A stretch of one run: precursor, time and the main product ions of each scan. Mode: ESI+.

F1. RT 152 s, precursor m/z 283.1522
103.074:122 107.089:143 131.085:216 146.054:129 149.100:144 153.166:114 163.070:138 179.109:122 189.097:143 193.989:117 207.167:112 212.086:122 229.044:110 229.123:110 249.084:156 265.097:153 265.142:204 283.152:999

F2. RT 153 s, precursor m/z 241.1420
99.043:238 121.101:265 125.061:214 127.079:232 137.105:217 158.154:205 162.061:214 165.089:295 181.051:391 189.095:211 205.122:316 208.066:241 209.068:208 218.069:229 223.104:235 223.133:400 225.105:292 241.140:999

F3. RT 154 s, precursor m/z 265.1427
86.098:153 109.064:159 115.072:159 135.082:250 157.089:170 175.076:155 179.216:157 181.060:166 191.109:177 201.063:159 205.083:157 209.119:179 217.033:155 248.129:225 249.084:261 249.110:166 249.147:179 265.142:999

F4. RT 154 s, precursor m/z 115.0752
88.048:174 90.999:220 96.994:154 97.063:239 97.106:220 98.098:189 115.077:999

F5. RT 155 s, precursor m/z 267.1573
81.069:129 113.060:127 127.076:123 135.082:127 154.078:123 175.151:167 194.055:204 202.071:133 202.130:152 208.103:125 209.081:183 209.117:189 210.120:196 221.097:146 226.070:125 230.126:129 231.141:208 267.157:999

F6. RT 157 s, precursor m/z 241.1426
97.104:165 99.047:444 109.066:272 113.060:157 125.094:207 137.100:161 153.091:200 159.117:161 165.090:424 181.050:239 181.116:198 183.098:178 194.066:157 199.025:170 207.139:178 223.091:248 223.135:252 241.140:999

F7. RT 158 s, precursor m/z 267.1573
109.101:138 125.058:162 135.080:123 136.080:116 153.094:111 167.109:188 175.070:107 177.061:199 185.118:144 191.106:116 209.120:143 211.068:107 249.113:220 249.147:138 251.091:125 251.164:137 265.152:114 267.157:999

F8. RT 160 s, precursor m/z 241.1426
99.044:208 107.091:310 109.062:276 140.043:186 143.102:329 145.062:273 159.114:242 173.040:183 181.047:293 183.101:250 185.100:191 189.130:211 207.102:298 207.139:256 212.106:200 223.093:366 223.127:228 241.141:999

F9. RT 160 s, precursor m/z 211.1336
99.044:707 99.079:513 107.045:495 125.060:999 128.093:584 130.088:672 151.077:575 153.094:787 159.073:637 167.082:681 169.051:654 169.129:548 171.066:540 178.059:575 182.091:522 183.090:584 193.078:548 195.097:548

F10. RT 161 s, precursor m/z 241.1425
97.065:178 99.046:175 109.066:173 123.083:224 125.101:193 147.118:170 151.085:178 155.073:234 160.080:170 176.042:229 177.019:196 177.129:183 181.048:341 200.103:224 207.138:208 222.088:175 223.131:549 241.141:999

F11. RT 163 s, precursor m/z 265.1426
111.083:110 146.074:124 171.078:168 172.087:154 175.076:107 175.110:198 178.124:120 194.130:124 205.090:145 207.096:112 211.154:131 212.152:107 231.118:115 241.024:112 247.052:165 247.130:131 249.113:140 265.141:999

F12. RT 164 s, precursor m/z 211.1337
93.070:410 99.044:540 105.068:434 126.060:403 130.094:397 135.080:999 147.116:478 151.115:385 155.040:497 160.035:385 169.125:497 171.034:416 175.078:416 175.149:447 193.053:540 193.088:739 193.120:664 211.135:893

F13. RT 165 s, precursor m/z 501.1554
137.060:127 204.079:79 209.154:99 223.094:89 225.110:140 226.066:86 233.015:83 241.139:89 267.118:136 267.157:110 281.138:78 283.147:188 291.118:80 297.126:101 298.093:93 326.162:78 461.149:80 501.157:999

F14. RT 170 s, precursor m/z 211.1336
95.050:742 99.046:603 109.069:495 123.080:999 125.059:465 129.094:707 135.081:742 137.065:405 149.132:366 151.111:663 153.089:593 162.058:465 163.095:366 167.069:722 192.112:544 193.085:658 195.100:801 195.131:510

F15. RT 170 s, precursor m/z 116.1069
97.062:53 116.107:999

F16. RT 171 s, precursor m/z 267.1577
123.084:95 125.094:95 133.105:109 139.114:101 167.105:130 171.079:98 173.071:126 177.081:101 189.091:116 191.109:176 209.120:319 210.150:104 231.139:105 249.111:125 249.148:277 251.161:102 253.009:97 267.156:999

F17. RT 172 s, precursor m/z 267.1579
107.091:115 124.046:107 146.054:129 154.041:107 154.091:113 167.103:190 169.071:127 175.109:113 202.068:146 209.071:116 209.115:146 213.049:170 239.044:121 249.112:283 249.147:256 251.121:124 258.110:110 267.157:999

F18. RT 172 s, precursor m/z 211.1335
95.050:406 109.065:507 125.094:459 133.102:449 134.104:511 143.105:344 153.091:679 163.075:430 165.130:359 167.070:884 169.121:555 175.113:473 183.077:325 183.102:320 193.090:325 193.130:378 194.092:320 211.131:999

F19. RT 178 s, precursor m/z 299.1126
95.049:627 99.046:481 119.084:664 121.104:694 123.080:609 125.058:585 139.076:603 149.061:999 167.075:500 179.067:670 194.057:536 203.066:645 236.059:658 259.062:706 263.131:615 268.073:896 283.161:859 297.166:920

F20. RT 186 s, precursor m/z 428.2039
103.040:77 104.106:229 165.093:60 175.078:79 184.074:799 185.077:108 196.090:56 199.116:55 207.100:72 229.141:61 245.137:67 247.131:63 265.144:116 267.158:68 391.245:57 410.192:72 426.264:56 428.204:999

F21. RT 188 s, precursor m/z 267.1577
107.087:41 127.074:49 159.080:46 161.133:42 167.107:43 187.078:46 191.107:55 209.117:71 213.126:45 231.104:52 231.138:51 233.153:55 249.113:647 249.150:148 250.114:162 250.148:67 251.130:43 267.157:999

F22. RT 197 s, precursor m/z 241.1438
97.066:354 99.044:973 101.059:409 107.086:376 109.064:578 119.086:334 125.097:665 143.106:629 149.097:574 167.108:311 195.136:405 196.131:340 205.125:367 207.098:519 207.137:668 223.137:616 225.150:367 241.146:999

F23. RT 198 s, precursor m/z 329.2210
95.086:106 109.105:100 127.112:190 137.059:131 137.096:116 145.101:99 151.076:173 155.108:252 175.119:147 193.158:128 211.073:143 211.170:134 212.177:121 225.091:113 293.172:108 293.212:283 295.192:196 329.219:999

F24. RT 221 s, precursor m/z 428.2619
89.059:572 102.069:363 123.082:350 133.086:999 134.084:387 137.091:373 139.075:373 149.096:353 153.090:730 169.083:360 221.137:360 243.153:424 247.130:427 249.145:471 275.205:367 393.224:394 393.264:363 413.216:363

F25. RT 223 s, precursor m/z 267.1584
84.083:127 93.069:145 107.085:132 123.080:182 131.088:137 137.093:135 147.077:130 153.092:132 161.094:198 178.094:144 181.123:126 183.100:177 189.090:127 231.135:127 249.112:132 249.147:295 249.179:151 267.157:999

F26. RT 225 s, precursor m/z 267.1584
121.102:108 139.076:151 145.103:111 149.100:142 152.079:114 153.063:96 189.126:168 209.080:109 209.116:112 231.139:154 237.147:156 248.136:104 249.110:167 249.146:212 249.189:180 251.124:126 251.167:208 267.157:999

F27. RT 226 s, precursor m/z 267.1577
101.061:114 121.097:116 123.082:117 129.055:105 151.074:155 163.114:93 167.101:101 169.082:98 179.106:95 189.128:109 193.121:95 207.144:106 209.116:105 231.108:92 249.117:172 249.149:235 250.156:120 267.156:999

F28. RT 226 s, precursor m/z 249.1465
95.088:102 123.047:75 133.105:86 147.089:80 151.116:78 153.078:75 167.972:70 175.077:83 176.152:75 185.029:71 187.136:83 189.171:77 191.108:70 199.081:86 217.112:79 223.093:73 233.120:70 249.146:999

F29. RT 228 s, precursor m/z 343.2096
93.071:347 99.042:284 107.047:277 111.079:375 123.081:284 125.099:293 127.111:305 143.105:310 153.091:370 155.103:272 183.099:373 209.116:487 209.154:265 229.159:270 283.156:293 307.192:277 325.203:321 343.208:999

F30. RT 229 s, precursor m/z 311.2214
95.086:638 99.081:688 107.084:887 123.080:932 125.096:621 127.112:572 133.099:837 143.105:779 155.104:576 163.112:684 195.140:584 211.172:742 275.161:672 275.199:937 277.185:696 293.173:821 293.211:999 295.190:925

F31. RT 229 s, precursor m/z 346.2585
101.059:295 107.089:288 133.069:221 133.102:232 139.089:288 143.104:332 145.087:290 149.096:355 155.107:232 165.090:355 171.106:281 183.102:237 269.101:258 275.202:297 292.194:221 293.212:467 311.223:358 346.255:999

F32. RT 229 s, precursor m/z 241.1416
101.060:128 105.070:193 109.066:175 125.097:136 129.055:214 133.098:195 134.104:139 141.136:143 154.120:128 167.082:134 195.079:132 205.123:200 223.096:145 223.133:259 223.171:187 225.115:139 225.145:227 241.141:999

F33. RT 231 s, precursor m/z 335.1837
107.048:135 109.065:107 133.102:106 167.070:113 181.051:126 195.116:120 211.133:100 275.167:96 301.169:100 315.202:147 317.132:101 317.201:97 319.163:154 319.191:124 325.148:114 333.160:235 333.204:182 335.183:999

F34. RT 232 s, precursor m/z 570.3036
104.108:67 133.085:37 177.113:45 181.049:44 184.073:999 185.077:89 209.116:36 311.147:38 347.172:38 351.213:38 359.146:39 439.187:37 517.316:37 552.325:48 567.192:70 567.311:71 568.304:67 570.304:517

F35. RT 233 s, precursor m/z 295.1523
114.088:80 123.079:129 133.051:92 133.100:72 135.121:75 139.074:71 145.103:76 149.021:72 151.112:181 153.091:114 167.104:71 195.105:112 195.136:98 211.072:77 214.172:72 277.176:133 293.175:116 295.151:999

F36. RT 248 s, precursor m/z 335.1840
100.115:52 101.068:48 109.100:59 125.096:82 151.073:47 153.091:57 159.118:74 184.070:55 185.097:62 195.118:67 231.107:45 232.135:57 263.136:46 301.138:50 316.154:68 319.182:61 333.281:46 335.184:999

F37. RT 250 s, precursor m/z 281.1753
95.084:138 127.113:185 127.152:138 137.095:204 149.096:242 155.108:225 159.081:244 165.071:132 177.093:325 190.126:191 191.180:144 201.086:176 221.148:134 236.112:134 245.153:350 263.159:229 265.145:291 281.175:999

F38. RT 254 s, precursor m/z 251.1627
91.053:93 95.085:107 97.100:145 107.085:81 121.102:111 125.063:82 141.090:103 153.125:106 163.111:157 165.089:113 189.159:110 229.099:87 232.084:93 233.150:103 234.121:87 235.169:240 242.081:92 251.161:999

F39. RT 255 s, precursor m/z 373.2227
95.085:208 97.103:349 124.115:202 125.062:229 125.095:472 143.106:225 149.095:212 183.107:243 293.125:184 301.180:184 317.162:188 337.165:208 337.229:204 355.218:402 357.195:413 371.174:274 371.270:180 373.221:999

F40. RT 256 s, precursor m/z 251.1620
95.048:41 123.081:57 131.085:44 133.101:44 137.094:50 138.138:44 145.108:59 161.135:54 165.097:75 171.109:64 181.090:44 191.103:59 210.110:47 229.108:46 231.101:45 233.152:48 238.120:51 251.162:999

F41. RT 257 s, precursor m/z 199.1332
93.072:732 97.061:801 98.025:412 99.081:419 111.075:564 117.069:412 123.078:564 135.117:999 147.080:450 153.093:648 155.107:686 156.143:526 158.072:458 163.115:633 165.092:854 181.124:900 183.138:763 184.070:587

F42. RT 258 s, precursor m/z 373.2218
97.067:534 107.089:530 121.102:493 125.098:563 127.076:404 149.097:449 153.090:444 167.105:546 209.114:485 211.173:473 221.152:424 245.141:616 335.182:473 339.209:453 355.211:559 371.233:440 371.262:595 373.227:999

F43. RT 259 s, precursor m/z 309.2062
99.043:289 119.086:319 127.075:251 133.099:251 135.113:218 137.095:256 151.112:246 163.111:277 191.143:242 209.113:286 209.152:284 211.168:227 273.185:410 275.199:530 291.192:389 293.210:417 307.183:469 309.204:999

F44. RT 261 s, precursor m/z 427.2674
99.044:263 99.082:197 109.065:224 123.042:196 125.094:228 151.074:191 161.133:196 167.105:334 209.150:191 225.102:214 227.127:182 227.168:181 393.195:194 395.247:184 409.253:191 425.214:230 425.251:395 427.267:999

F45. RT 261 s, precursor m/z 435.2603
125.095:270 183.101:226 189.096:335 203.146:248 213.113:267 217.143:419 228.130:261 267.154:226 275.146:226 302.188:226 398.226:289 401.218:316 417.247:999 418.254:237 419.237:399 419.293:263 433.222:802 433.263:500

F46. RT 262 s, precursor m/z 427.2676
109.063:348 125.095:466 141.092:687 143.106:715 155.107:336 167.106:339 183.111:327 209.118:363 223.132:448 267.157:324 294.220:354 324.132:412 351.213:360 391.245:439 407.248:348 411.233:351 425.250:605 427.271:999

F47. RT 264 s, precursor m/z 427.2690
97.104:558 121.100:579 127.109:579 147.120:605 171.100:999 207.140:579 209.120:689 217.113:715 235.132:725 283.152:541 315.219:626 324.135:657 391.284:610 410.270:815 411.244:610 425.216:841 425.315:736 427.273:841

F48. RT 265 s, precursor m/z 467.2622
99.043:191 123.082:135 125.096:113 127.074:112 127.114:136 183.105:127 199.099:122 209.119:119 251.124:383 265.143:140 293.132:178 309.166:116 365.196:150 413.267:139 450.251:156 451.273:153 465.245:506 467.261:999

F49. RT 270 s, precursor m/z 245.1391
99.043:244 125.097:411 139.073:374 151.107:244 153.103:248 159.068:237 167.144:278 171.063:285 173.076:240 185.150:252 186.115:255 190.077:240 201.114:255 205.132:514 209.123:252 225.126:255 226.178:263 245.136:999

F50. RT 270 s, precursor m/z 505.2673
107.089:287 171.103:354 227.126:807 245.140:462 251.120:242 275.164:341 298.141:244 317.160:293 340.171:298 469.254:358 486.253:240 487.254:999 488.255:472 489.259:270 489.305:347 503.253:274 503.290:546 505.274:979

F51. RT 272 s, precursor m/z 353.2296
107.085:67 135.082:86 153.089:64 167.103:59 171.106:70 175.108:81 183.104:94 189.137:66 209.118:60 287.177:58 301.218:60 317.168:65 318.182:69 333.165:64 334.207:88 335.276:62 351.213:415 353.229:999

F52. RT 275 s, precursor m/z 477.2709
133.104:369 153.093:241 169.119:246 171.098:239 179.104:373 183.102:325 211.131:264 215.133:273 223.129:278 227.126:642 246.135:257 271.139:269 303.201:248 349.205:248 459.258:460 460.264:287 461.282:346 475.266:999

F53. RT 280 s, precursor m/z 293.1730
109.106:224 114.106:183 119.055:176 147.114:240 148.087:171 149.025:190 155.107:176 167.105:171 178.142:204 193.129:187 195.138:171 209.099:185 235.130:213 259.136:254 275.203:278 276.171:178 277.184:231 293.171:999

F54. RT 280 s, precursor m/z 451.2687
125.095:272 135.080:118 171.101:140 189.112:163 227.129:477 245.138:701 246.140:97 267.157:153 351.214:104 391.207:136 397.220:157 398.223:104 415.232:825 416.239:179 417.240:97 433.252:190 449.250:754 451.264:999

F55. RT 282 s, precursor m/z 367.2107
99.045:349 105.070:273 127.072:275 145.102:292 163.110:342 165.127:240 171.120:195 205.122:325 221.153:190 331.194:254 348.215:187 349.201:183 350.232:197 351.247:209 365.196:422 365.219:406 365.275:349 367.209:999

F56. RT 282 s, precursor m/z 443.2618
99.046:543 107.083:704 125.094:456 131.087:561 141.091:566 153.091:649 167.107:520 169.131:414 227.124:709 269.188:460 301.097:424 352.130:543 409.255:806 426.267:557 427.233:999 427.286:456 441.246:672 441.287:667

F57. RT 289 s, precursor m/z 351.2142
93.068:97 101.061:62 119.085:73 123.079:75 127.075:67 139.111:84 145.097:63 155.141:165 194.089:70 195.106:95 199.151:90 315.194:66 333.210:93 333.271:93 333.303:64 335.182:89 349.199:141 351.214:999

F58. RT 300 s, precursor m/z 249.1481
79.058:436 87.048:471 93.068:823 107.080:429 121.067:626 122.103:479 135.079:528 139.079:500 153.088:654 156.106:443 163.146:479 203.141:514 205.157:683 208.132:591 231.135:999 232.149:535 233.154:689 245.078:528

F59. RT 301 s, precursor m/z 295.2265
95.088:759 97.100:420 111.115:372 121.101:669 127.076:481 136.112:570 136.129:410 137.098:579 149.136:391 153.127:688 167.149:372 177.164:999 191.073:377 209.116:787 259.208:386 276.199:547 277.181:500 277.215:843

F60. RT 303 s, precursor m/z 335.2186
81.071:93 95.087:125 96.061:92 99.042:92 111.080:98 113.064:101 121.066:102 127.112:168 166.117:123 167.003:101 200.148:101 201.049:122 209.081:104 239.145:115 254.070:99 317.245:95 333.166:207 335.218:999

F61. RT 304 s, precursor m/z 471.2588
109.103:197 125.096:170 143.109:176 153.088:138 163.112:383 164.110:183 189.112:138 223.134:194 227.128:917 228.128:143 245.137:547 246.140:182 283.154:261 453.248:999 455.237:217 469.183:139 469.229:157 469.273:140

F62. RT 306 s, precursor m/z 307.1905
95.048:379 109.099:340 123.078:500 131.108:432 135.078:315 149.028:910 162.069:354 165.086:390 175.078:400 191.112:559 202.102:326 207.085:418 245.190:641 269.207:333 289.180:783 291.195:819 291.252:312 307.187:999

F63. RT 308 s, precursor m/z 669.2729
187.110:134 213.118:101 227.135:104 228.144:115 367.206:79 369.165:90 380.220:92 489.205:203 549.228:215 550.231:142 609.251:335 610.248:136 611.241:79 651.369:93 666.333:111 667.338:106 667.357:122 669.269:999

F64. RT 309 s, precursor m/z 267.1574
93.070:160 97.098:165 109.098:80 113.097:139 122.051:94 125.095:123 143.074:80 149.098:96 181.123:111 185.088:84 192.086:99 205.191:87 206.109:81 208.101:82 248.141:114 249.183:120 251.201:145 267.157:999

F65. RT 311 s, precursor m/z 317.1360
97.103:58 121.102:49 123.114:70 125.094:83 155.107:53 171.102:66 173.127:52 181.123:52 181.145:56 216.135:54 260.139:52 263.233:60 273.222:85 279.162:60 288.165:52 301.215:60 307.130:58 317.136:999

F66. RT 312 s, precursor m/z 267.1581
109.101:120 123.120:103 133.105:92 175.130:97 177.130:94 186.143:92 191.115:92 209.114:84 215.179:111 223.130:128 225.186:88 239.152:87 249.148:209 250.145:117 251.166:88 251.200:131 259.108:95 267.157:999

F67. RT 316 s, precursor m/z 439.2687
97.101:408 109.099:364 125.097:744 127.075:376 133.082:435 133.104:411 143.105:321 167.077:313 171.101:310 177.108:427 195.138:357 227.125:466 251.229:325 261.186:466 295.159:419 298.162:419 437.272:737 439.269:999

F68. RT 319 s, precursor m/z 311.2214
93.072:640 99.081:649 109.100:508 125.098:563 147.118:495 149.025:577 151.111:598 153.095:525 157.087:559 159.118:491 257.188:538 275.200:862 277.213:504 293.174:589 293.210:692 294.213:619 295.189:636 311.218:999

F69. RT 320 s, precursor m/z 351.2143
83.050:98 99.045:90 149.136:88 163.128:105 172.118:101 183.105:130 195.106:111 211.143:97 229.174:105 291.192:115 311.180:88 314.190:88 332.251:109 333.162:101 335.224:131 349.172:133 349.204:112 351.216:999

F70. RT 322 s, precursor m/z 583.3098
107.083:122 111.081:167 123.045:184 127.074:127 151.116:166 215.139:122 267.155:136 283.165:114 297.206:139 395.199:114 409.217:146 415.237:179 423.197:126 565.347:122 581.293:183 581.336:325 581.361:185 583.309:999

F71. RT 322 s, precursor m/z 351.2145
127.116:166 135.120:158 161.098:158 211.095:235 215.138:221 230.150:169 235.128:150 287.143:146 289.183:201 305.251:156 317.216:187 333.243:144 333.314:144 334.236:171 335.276:181 349.196:343 349.240:165 351.214:999

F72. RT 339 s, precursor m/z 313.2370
81.068:580 95.085:595 107.083:556 141.133:473 153.091:482 173.117:585 179.141:712 228.104:473 268.263:482 277.214:595 277.258:536 279.229:833 293.212:999 294.212:595 295.224:843 296.233:492 297.244:609 313.233:741

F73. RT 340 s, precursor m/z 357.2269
95.083:121 104.072:136 111.081:222 127.112:218 139.079:207 153.100:141 175.093:149 184.079:126 229.159:126 249.066:125 281.138:123 281.212:202 295.239:149 315.209:132 319.223:130 339.220:198 355.285:176 357.228:999

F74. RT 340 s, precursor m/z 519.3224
104.108:174 109.099:119 119.081:118 153.094:119 159.126:123 185.124:124 227.126:155 245.139:122 267.153:129 291.200:146 461.314:132 463.278:122 483.325:136 485.292:128 499.299:148 516.336:148 517.314:472 519.323:999

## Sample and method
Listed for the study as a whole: Homo sapiens, environmental samples
MS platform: maXis
Preparation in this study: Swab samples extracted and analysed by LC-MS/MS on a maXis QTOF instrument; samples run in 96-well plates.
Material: house floor surface
Project: Amazon skin and environmental samples
